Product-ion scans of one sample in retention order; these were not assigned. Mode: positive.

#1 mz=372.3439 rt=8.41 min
111.049 21
111.113 38
123.063 27
141.120 29
147.099 24
149.142 27
151.151 23
157.121 28
173.118 30
179.145 29
185.151 25
213.188 24
263.216 100
263.237 90
264.248 39
281.247 74
299.211 21
299.260 49
337.296 66
353.319 38
353.339 34
355.302 27

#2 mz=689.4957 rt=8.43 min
179.145 30
180.139 26
279.218 29
296.979 26
297.019 77
298.022 29
315.020 36
322.849 21
337.111 38
361.258 33
371.100 30
376.287 24
377.282 39
394.280 27
396.309 29
427.150 32
483.187 29
559.351 27
613.358 57
687.478 62
687.514 37
689.500 100

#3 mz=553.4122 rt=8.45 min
83.078 7
129.056 9
156.139 18
184.130 7
221.104 7
225.160 7
253.143 14
271.156 69
272.130 19
272.154 18
273.162 8
277.200 11
280.202 7
323.294 100
324.266 10
324.302 21
325.291 7
339.265 7
517.367 10
533.385 8
550.429 8
553.409 18

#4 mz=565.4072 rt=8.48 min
95.088 9
121.098 7
133.093 10
189.091 11
192.140 10
202.131 8
210.150 7
263.243 12
283.111 9
283.154 100
284.159 29
285.170 30
290.201 12
293.212 9
306.205 7
323.299 65
324.297 9
325.205 8
366.260 8
562.450 35
563.386 12
563.430 21

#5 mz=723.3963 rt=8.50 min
125.090 35
184.139 33
195.097 59
206.159 26
208.135 28
221.109 25
252.193 26
267.110 30
269.102 30
277.178 100
295.222 33
297.108 28
326.224 38
394.311 31
411.279 35
426.321 36
611.271 35
667.326 47
720.453 25
720.537 58
721.399 24
721.520 94

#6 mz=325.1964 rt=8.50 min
99.044 9
109.091 10
111.085 7
135.117 5
145.904 13
186.172 10
191.174 5
237.154 9
265.265 5
269.141 6
272.172 7
283.250 6
284.263 7
288.196 11
293.214 10
307.161 9
307.262 6
308.200 7
323.187 7
323.260 12
323.285 8
325.193 100

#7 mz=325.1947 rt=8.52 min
84.045 13
109.106 5
131.056 5
154.099 8
159.118 9
162.933 3
167.105 5
213.176 3
221.185 6
231.175 6
279.193 9
289.171 6
297.180 3
298.240 5
323.166 6
323.249 7
323.280 9
325.196 100

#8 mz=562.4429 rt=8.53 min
95.034 13
109.110 11
139.114 18
207.114 15
226.160 13
249.148 15
277.231 16
279.240 20
283.238 13
290.217 13
291.215 16
293.268 13
295.231 15
298.193 13
308.222 12
309.230 12
320.241 17
323.297 18
560.347 11
560.390 17
560.458 27
562.444 100

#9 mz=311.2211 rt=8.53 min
96.085 46
133.101 24
135.082 30
139.154 16
149.095 25
164.102 24
165.122 29
175.114 33
189.113 12
194.102 22
195.164 32
197.114 14
266.222 28
275.183 15
290.277 36
291.199 21
292.226 26
293.156 23
293.214 100
295.221 25
309.201 14
309.269 28

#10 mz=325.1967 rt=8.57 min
111.075 6
121.099 8
123.080 6
135.096 7
137.009 7
190.165 7
233.193 5
247.156 6
263.179 4
291.174 4
291.206 4
307.178 3
323.191 10
323.251 5
323.292 13
325.195 100

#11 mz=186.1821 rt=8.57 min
116.923 15
122.943 3
141.864 13
186.182 100

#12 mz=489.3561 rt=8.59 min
93.060 6
113.021 6
117.073 5
165.109 7
168.106 5
179.149 6
202.158 5
203.125 5
223.154 5
235.179 6
315.269 5
317.131 7
319.243 9
332.291 6
340.265 5
358.293 11
373.257 7
451.352 5
471.377 5
486.344 6
487.362 7
489.352 100

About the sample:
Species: Homo sapiens
Instrument: maXis
Study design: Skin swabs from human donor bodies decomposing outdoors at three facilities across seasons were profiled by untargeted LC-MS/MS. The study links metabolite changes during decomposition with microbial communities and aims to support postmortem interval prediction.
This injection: material: skin swab; clinical group: deceased; treatment: decomposition of donor body outdoors; method: reverse phase C18, positive ESI, maXis II; extract: 80% methanol
Study: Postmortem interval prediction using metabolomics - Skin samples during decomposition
